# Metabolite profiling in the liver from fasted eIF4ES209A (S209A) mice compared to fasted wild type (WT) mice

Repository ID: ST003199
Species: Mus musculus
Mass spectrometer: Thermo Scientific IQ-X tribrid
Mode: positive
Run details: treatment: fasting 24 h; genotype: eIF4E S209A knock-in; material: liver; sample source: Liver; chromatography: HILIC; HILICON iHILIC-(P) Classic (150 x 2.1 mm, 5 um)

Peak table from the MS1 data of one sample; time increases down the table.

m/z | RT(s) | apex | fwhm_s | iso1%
371.243 | 91 | 1.4e5 | 7 | -
807.484 | 91 | 1.3e5 | 12 | -
371.280 | 91 | 1.3e5 | 7 | -
326.306 | 91 | 1.2e5 | 4 | -
324.290 | 91 | 1.1e5 | 4 | -
283.190 | 91 | 5.1e4 | 7 | -
159.065 | 92 | 2.8e5 | 7 | -
201.640 | 92 | 1.9e5 | 12 | 19
794.605 | 92 | 1.4e5 | 9 | -
201.646 | 92 | 1.2e5 | 12 | -
225.091 | 92 | 1.0e5 | 9 | -
766.573 | 92 | 8.7e4 | 10 | -
818.568 | 92 | 7.9e4 | 12 | -
253.180 | 92 | 7.6e4 | 12 | -
119.086 | 92 | 4.0e4 | 9 | -
90.178 | 92 | 3.9e4 | 6 | -
236.113 | 94 | 4.2e5 | 7 | -
260.168 | 94 | 1.6e5 | 6 | -
279.170 | 94 | 1.2e5 | 6 | -
213.148 | 94 | 1.0e5 | 10 | -
87.175 | 94 | 9.8e4 | 7 | -
768.589 | 94 | 8.5e4 | 10 | -
772.585 | 95 | 4.6e5 | 15 | 49
86.953 | 95 | 4.2e5 | 12 | -
89.730 | 95 | 4.1e5 | 13 | -
87.063 | 95 | 2.6e5 | 13 | -
87.065 | 95 | 1.7e5 | 13 | -
520.258 | 95 | 1.6e5 | 9 | 33
195.640 | 95 | 1.2e5 | 13 | 33
87.177 | 95 | 1.0e5 | 12 | -
86.728 | 95 | 1.0e5 | 12 | -
87.176 | 95 | 7.9e4 | 13 | -
244.154 | 95 | 7.1e4 | 13 | -
195.891 | 95 | 5.8e4 | 9 | -
87.289 | 95 | 5.4e4 | 7 | -
251.164 | 95 | 5.1e4 | 10 | -
89.394 | 95 | 5.0e4 | 6 | -
81.394 | 95 | 4.6e4 | 6 | -
179.107 | 95 | 3.9e4 | 7 | -
770.568 | 97 | 4.3e5 | 13 | 39
189.640 | 97 | 3.2e5 | 12 | 15
202.162 | 97 | 3.0e5 | 7 | -
666.434 | 97 | 2.9e5 | 7 | 34
189.646 | 97 | 2.4e5 | 12 | -
84.063 | 97 | 1.9e5 | 7 | -
211.133 | 97 | 1.8e5 | 10 | -
728.523 | 97 | 1.8e5 | 9 | 39
392.193 | 97 | 1.6e5 | 6 | -
259.202 | 97 | 1.6e5 | 6 | -
752.522 | 97 | 1.6e5 | 10 | -
189.891 | 97 | 1.4e5 | 12 | -
84.508 | 97 | 1.4e5 | 12 | -
197.117 | 97 | 1.1e5 | 10 | -
189.897 | 97 | 1.1e5 | 13 | -
319.169 | 97 | 9.8e4 | 6 | -
195.646 | 97 | 9.7e4 | 10 | -
258.206 | 97 | 9.1e4 | 7 | -
239.164 | 97 | 8.6e4 | 13 | -
158.154 | 97 | 8.3e4 | 6 | -
802.538 | 97 | 8.2e4 | 9 | -
362.236 | 97 | 7.8e4 | 6 | -
87.287 | 97 | 7.8e4 | 10 | -
802.595 | 97 | 7.1e4 | 6 | -
87.401 | 97 | 6.8e4 | 9 | -
86.729 | 97 | 6.5e4 | 13 | -
181.122 | 97 | 6.4e4 | 10 | -
189.137 | 97 | 6.1e4 | 7 | -
195.897 | 97 | 5.7e4 | 10 | -
167.107 | 97 | 5.5e4 | 13 | -
87.511 | 97 | 4.8e4 | 9 | -
89.396 | 97 | 4.1e4 | 6 | -
764.093 | 97 | 3.9e4 | 6 | -
526.313 | 98 | 4.2e5 | 9 | 31
406.201 | 98 | 3.6e5 | 7 | -
798.563 | 98 | 2.6e5 | 12 | 59
337.274 | 98 | 2.6e5 | 13 | -
84.061 | 98 | 2.5e5 | 13 | -
822.564 | 98 | 1.9e5 | 10 | 75
800.578 | 98 | 1.7e5 | 13 | 45
638.330 | 98 | 1.7e5 | 9 | -
706.538 | 98 | 1.5e5 | 7 | -
216.142 | 98 | 1.5e5 | 7 | -
796.548 | 98 | 1.3e5 | 9 | -
246.152 | 98 | 1.3e5 | 6 | -
597.304 | 98 | 1.3e5 | 7 | -
770.532 | 98 | 1.1e5 | 9 | -
228.142 | 98 | 1.1e5 | 6 | -
816.575 | 98 | 1.1e5 | 7 | -
121.101 | 98 | 1.0e5 | 9 | -
335.074 | 98 | 8.5e4 | 6 | -
643.287 | 98 | 8.5e4 | 9 | -
287.142 | 98 | 8.4e4 | 6 | -
814.558 | 98 | 7.9e4 | 9 | -
838.559 | 98 | 7.4e4 | 6 | -
585.282 | 98 | 6.9e4 | 6 | -
113.060 | 98 | 5.4e4 | 6 | -
197.154 | 98 | 4.8e4 | 7 | -
183.101 | 98 | 4.3e4 | 7 | -
189.142 | 98 | 3.9e4 | 7 | -
279.093 | 100 | 4.6e5 | 7 | -
